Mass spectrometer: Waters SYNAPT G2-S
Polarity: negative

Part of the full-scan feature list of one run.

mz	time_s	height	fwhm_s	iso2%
384.860	563	2.9e2	71	-
316.871	563	2.2e2	23	-
190.928	568	1.4e3	56	-
328.902	568	6.0e2	96	-
294.830	568	5.5e2	61	-
256.844	568	5.2e2	36	-
285.242	568	3.9e2	41	-
546.832	568	3.9e2	101	-
176.895	568	3.6e2	76	-
183.012	568	3.6e2	53	-
279.162	568	3.3e2	53	-
260.916	568	3.0e2	48	-
121.029	568	2.9e2	76	-
353.198	568	2.6e2	68	-
530.864	568	2.6e2	56	-
207.897	568	2.0e2	64	-
394.889	571	1.3e3	48	-
326.902	571	1.2e3	73	-
258.915	571	1.1e3	56	-
192.929	571	5.6e2	45	-
766.764	571	5.4e2	36	-
195.905	571	4.5e2	40	-
177.903	571	4.1e2	65	-
240.908	571	3.7e2	25	-
430.806	571	3.5e2	45	-
283.227	571	3.2e2	56	-
384.768	571	2.7e2	28	-
730.814	571	2.6e2	88	-
756.736	571	2.4e2	53	-
840.692	571	2.3e2	36	-
239.068	571	2.1e2	56	-
801.674	571	1.9e2	28	-
598.852	571	1.8e2	36	-
421.224	571	1.6e2	36	-
114.934	575	8.0e2	53	-
377.271	575	7.5e2	52	-
118.927	575	6.7e2	81	-
102.949	575	5.5e2	81	-
172.991	575	5.2e2	48	-
462.877	575	4.8e2	36	-
199.850	575	4.5e2	60	-
698.780	575	4.5e2	40	-
614.822	575	4.4e2	60	-
180.898	575	4.2e2	40	-
444.888	575	3.0e2	20	-
217.852	575	3.0e2	36	-
250.840	575	2.9e2	71	-
196.904	575	2.7e2	36	-
412.862	575	2.6e2	36	-
311.259	575	2.6e2	32	-
318.872	575	2.3e2	61	-
216.853	579	1.1e3	32	-
395.240	579	5.1e2	16	-
187.097	579	4.7e2	40	-
256.846	579	4.4e2	53	-
118.933	579	3.7e2	40	-
128.959	579	3.0e2	36	-
808.832	579	2.8e2	35	-
453.924	579	2.6e2	36	-
536.803	579	2.6e2	36	-
704.724	579	2.4e2	25	-
656.882	579	2.4e2	49	-
365.229	579	2.3e2	36	-
254.903	579	2.0e2	56	-
478.845	583	7.2e2	73	-
458.866	583	6.1e2	43	-
782.742	583	5.6e2	40	-
834.757	583	4.5e2	45	-
264.855	583	4.3e2	60	-
788.689	583	4.0e2	36	-
154.948	583	3.8e2	48	-
338.759	583	3.6e2	25	-
510.880	583	3.2e2	45	-
578.865	583	3.2e2	96	-
662.742	583	2.9e2	100	-
688.751	583	2.7e2	48	-
196.868	583	2.6e2	48	-
772.709	583	2.3e2	48	-
824.730	583	2.2e2	45	-
844.630	583	1.7e2	36	-
410.859	588	1.1e3	68	-
620.840	588	9.3e2	56	-
426.831	588	7.9e2	60	-
104.954	588	5.9e2	36	-
432.192	588	4.7e2	65	-
526.851	588	4.6e2	84	-
432.852	588	4.1e2	60	-
714.748	588	4.1e2	68	-
578.780	588	3.8e2	28	-
848.721	588	3.1e2	33	-
300.809	588	2.9e2	32	-
698.788	588	2.7e2	41	-
400.830	588	2.6e2	41	-
254.809	588	2.0e2	23	-
594.758	588	1.8e2	28	-
206.897	591	1.4e3	48	-
332.843	591	6.1e2	40	-
348.887	591	6.0e2	32	-
510.793	591	6.0e2	36	-
678.799	591	5.9e2	28	-
